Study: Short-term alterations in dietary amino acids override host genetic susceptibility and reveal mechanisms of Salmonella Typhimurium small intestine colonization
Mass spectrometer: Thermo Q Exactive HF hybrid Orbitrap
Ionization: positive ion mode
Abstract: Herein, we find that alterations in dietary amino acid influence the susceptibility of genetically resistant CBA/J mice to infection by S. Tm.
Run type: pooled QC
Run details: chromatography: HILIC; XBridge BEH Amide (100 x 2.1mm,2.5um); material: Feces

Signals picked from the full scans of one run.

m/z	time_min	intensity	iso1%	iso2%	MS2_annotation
148.1332	3.89	4.2e6	-	-	C7H18NO2+
148.1333	3.97	1.1e7	8	-	C7H18NO2+
632.4053	3.97	8.1e6	33	8
105.1105	3.97	7.7e6	-	-
574.3522	3.97	4.5e6	34	5
76.0759	4.02	8.9e6	3	-
231.1705	4.16	5.8e6	12	1
112.0505	4.18	2.4e7	5	-
140.0707	4.18	3.9e6	8	-
74.0964	4.21	3.4e6	-	-
455.1885	4.23	2.3e7	21	3	C18H27N6O8+
228.0980	4.23	4.4e6	10	10	C9H14N3O4+
526.3142	4.30	1.5e7	26	41
137.0459	4.30	1.3e7	5	-
496.1787	4.30	5.2e6	21	4
137.0459	4.32	1.3e7	5	-
269.0881	4.32	4.8e6	13	1
141.0340	4.32	4.7e6	5	-
160.1333	4.37	1.4e7	8	-	C8H18NO2+
328.1364	4.37	4.7e6	11	-
229.1548	4.46	1.2e7	11	-
74.0964	4.46	3.3e6	-	-
138.0551	4.46	3.0e6	13	-	C7H8NO2+
461.1078	4.48	9.0e6	24	5	C22H21O11+
563.3362	4.48	9.0e6	32	6	C27H51N2O8S+
546.3097	4.48	8.3e6	31	6	C27H48NO8S+
152.0568	4.51	4.0e7	5	-	C5H6N5O+
431.0974	4.51	3.3e7	23	4
268.1041	4.51	1.5e7	11	1
138.0551	4.51	5.4e6	7	-	C7H8NO2+
182.0814	4.60	7.7e6	10	-	C9H12NO3+
74.0964	4.60	3.4e6	-	-
137.0711	4.65	1.5e7	12	-
204.1233	4.70	3.0e7	10	1	C9H18NO4+
137.0711	4.70	2.5e7	8	-
913.5158	4.72	3.2e6	55	17
146.0926	4.75	1.1e7	6	-	4-guanidinobutanoic acid, C5H11N3O2 [M+H]+
295.1654	4.77	3.1e6	20	-	C15H23N2O4+
205.0973	4.81	6.5e7	12	1
188.0707	4.81	4.5e7	12	1
103.0543	4.81	9.2e6	10	-	C8H7+
208.1161	4.81	8.7e6	10	-
409.1871	4.81	4.7e6	25	-	C22H25N4O4+
217.1548	4.83	1.1e7	11	-
191.0895	4.83	6.0e6	8	-
118.0651	4.83	2.9e6	8	7
166.0864	4.86	2.4e8	10	-
120.0808	4.86	1.1e8	9	-	C8H10N+
174.1367	4.87	2.4e7	9	1
128.1310	4.87	7.1e6	9	-
235.1191	4.87	3.8e6	13	-	C11H15N4O2+
429.2708	4.89	3.3e6	27	-	C20H37N4O6+
132.1018	4.92	4.7e7	-	-
86.0969	4.92	1.1e7	-	-
146.1177	4.92	8.4e6	8	-	C7H16NO2+
86.0969	4.96	6.6e7	6	-
132.1019	4.99	2.6e8	7	-
263.1391	4.99	7.8e6	14	-
86.0969	5.01	6.5e7	7	-
261.1081	5.01	3.7e6	9	-	C10H17N2O6+
283.0900	5.01	3.1e6	9	-	C10H16N2NaO6+
281.1496	5.01	3.0e6	17	-	Tyrosyl-Valine, C14H20N2O4 [M+H]+
249.1268	5.01	3.0e6	10	-	C10H20N2O3S [M+H]+
628.4029	5.03	4.9e6	30	7	C29H54N7O8+
74.0964	5.10	3.2e6	-	-
254.1612	5.12	2.9e7	12	1
611.2670	5.15	1.1e7	30	9
565.1553	5.15	4.1e6	30	7	Isoschaftoside, C26H28O14 [M+H]+
118.0862	5.17	4.9e6	6	-
229.1549	5.20	9.0e6	12	1
943.5260	5.20	8.2e6	54	17
215.1392	5.24	1.9e7	11	-
132.1020	5.29	1.5e8	3	-
86.0969	5.29	6.1e7	6	-
203.1392	5.29	1.6e7	10	-
513.2996	5.32	5.1e6	28	-
577.3347	5.34	3.9e6	32	-	C28H45N6O7+
288.1919	5.34	2.9e6	15	-	C13H26N3O4+
74.0964	5.37	2.9e6	-	-
122.9245	5.49	8.7e6	-	-
290.8473	5.49	5.1e6	3	28
206.8861	5.49	3.0e6	-	-
156.0421	5.51	6.1e7	6	7
225.9701	5.54	3.1e6	-	-
118.0861	5.56	4.3e8	0	-
150.0585	5.56	3.7e7	5	4	Methionine, C5H11NO2S [M+H]+
119.0896	5.56	2.4e7	2	-
133.0318	5.56	1.0e7	-	-	C5H9O2S+
273.1211	5.56	8.7e6	10	7
235.1653	5.56	3.7e6	-	-	C10H23N2O4+
74.0964	5.64	3.2e6	-	-
233.1497	5.64	3.1e6	10	-
613.2823	5.69	2.8e7	32	12
171.1689	5.71	4.5e8	7	1
162.1126	5.71	4.9e7	7	-	C7H16NO3+
229.1548	5.71	2.0e7	11	-
259.0925	5.71	1.6e7	11	-
189.1235	5.71	1.1e7	9	-
165.1314	5.71	8.9e6	7	-
271.1400	5.71	6.6e6	10	-	C11H19N4O4+
497.1336	5.71	6.6e6	25	-
170.1629	5.71	4.6e6	-	-
215.1391	5.71	3.6e6	13	-
261.1445	5.71	3.3e6	16	-	C11H21N2O5+
241.1547	5.73	3.2e6	-	-	C12H21N2O3+
267.1339	5.73	3.0e6	14	-	C13H19N2O4+
153.1585	5.75	9.5e6	6	-
265.1118	5.79	7.2e6	12	4	C12H17N4OS+
72.0808	5.97	2.4e7	5	-
323.1826	5.97	8.0e6	15	-
123.0440	5.97	5.2e6	8	-
119.0896	5.97	3.4e6	4	-
282.1197	5.99	6.1e6	12	2
182.0813	6.01	8.4e7	10	-	Tyrosine, C9H11NO3 [M+H]+
118.0862	6.01	7.8e7	6	-
72.0808	6.01	2.5e7	5	-
165.0548	6.01	1.6e7	9	-
136.0758	6.01	1.4e7	9	-	C8H10NO+
367.1500	6.03	9.7e6	18	4	C17H23N2O7+
126.1365	6.03	9.2e6	5	1
80.1313	6.03	3.3e6	4	-
328.1390	6.05	1.2e7	16	2
695.3783	6.05	6.8e6	38	11
229.1549	6.08	2.0e7	12	1	C11H21N2O3+
171.1690	6.10	7.4e7	6	1
162.1126	6.12	7.9e6	7	-	C7H16NO3+
116.0706	6.14	6.4e7	0	-
187.1079	6.14	4.1e6	9	-	C8H15N2O3+
90.9770	6.17	2.3e7	1	1
296.0094	6.17	5.0e6	7	-
117.0739	6.17	3.5e6	8	-
362.9262	6.19	1.0e7	6	2
430.9139	6.19	9.3e6	7	2
498.9012	6.19	5.5e6	8	3
566.8887	6.19	3.9e6	9	4
241.1547	6.19	3.1e6	13	-	C12H21N2O3+
634.8761	6.19	2.8e6	11	4
226.9516	6.20	4.7e7	3	1
158.9642	6.20	1.1e7	2	-
294.9390	6.20	5.7e6	5	2
169.9860	6.22	5.9e6	2	5
126.0220	6.25	8.8e6	2	5	C2H8NO3S+
205.0684	6.41	4.5e7	7	1
203.0527	6.44	2.0e7	7	2
350.1211	6.44	8.8e6	17	3
367.1503	6.44	5.8e6	20	4
339.1640	6.44	3.6e6	15	-	C13H24N4NaO5+
328.1391	6.46	2.7e7	16	2
268.1269	6.46	6.9e6	10	1	C10H19N3NaO4+
310.1285	6.46	4.4e6	17	2
214.1302	6.46	3.1e6	-	-
153.1585	6.48	4.9e6	7	-
124.0870	6.52	3.4e6	7	-
267.1340	6.54	5.1e6	13	-	C13H19N2O4+
494.2587	6.57	3.4e6	22	-	C21H37N5NaO7+
219.1341	6.59	6.4e6	11	-
190.1075	6.59	2.8e6	8	-	C8H16NO4+
203.0527	6.61	2.4e7	7	-
310.1761	6.61	3.0e6	17	-
294.1547	6.63	6.5e7	13	2
276.1443	6.63	1.6e7	13	1
74.0965	6.63	2.9e6	-	-
316.1368	6.66	5.6e6	-	-
189.1235	6.68	1.1e7	9	-
175.1079	6.68	2.8e6	9	-	C7H15N2O3+
187.1079	6.70	1.7e7	9	1
346.0912	6.75	7.0e6	12	2
261.1446	6.75	5.8e6	13	-	gamma-Glutamylleucine, C11H20N2O5 [M+H]+
387.2966	6.75	5.0e6	21	3	C19H39N4O4+
213.1235	6.77	9.1e6	10	-	C10H17N2O3+
236.1494	6.77	4.2e6	12	-	C10H22NO5+
74.0964	6.80	3.4e6	-	-
201.9840	6.82	1.8e7	3	8
176.0919	6.84	5.6e6	8	-
312.1112	6.86	6.2e6	12	4
247.1290	6.88	3.7e6	10	-	C10H19N2O5+
246.1450	6.91	5.7e6	11	-	C10H20N3O4+
295.1291	6.91	4.1e6	16	-
132.0768	7.00	2.4e8	0	-
263.1463	7.00	2.2e7	9	-	C8H19N6O4+
292.2019	7.00	1.1e7	16	1
133.0801	7.00	1.0e7	1	-
126.1026	7.02	7.6e6	6	-	C6H12N3+
90.0553	7.05	1.7e7	9	1
281.1132	7.05	2.9e6	12	-
90.0553	7.09	4.1e7	4	-
534.8061	7.09	5.3e6	55	-
312.1111	7.11	8.4e6	12	4
189.1235	7.16	3.7e6	9	-
198.0875	7.18	1.0e7	9	-	N-Acetylhistidine, C8H11N3O3 [M+H]+
303.1452	7.18	4.7e6	27	-	C15H19N4O3+
173.0922	7.25	3.1e6	7	-
217.1184	7.28	7.1e6	11	-	C9H17N2O4+
247.1290	7.32	3.2e6	11	-
161.0922	7.32	2.9e6	6	-	C6H13N2O3+
302.1210	7.35	3.0e6	-	-	C11H21NNaO7+
269.1608	7.37	1.3e7	14	-
280.1390	7.39	5.6e7	12	2	C11H22NO7+
120.0655	7.39	3.0e7	5	-	C4H10NO3+
262.1286	7.39	1.5e7	12	1	C11H20NO6+
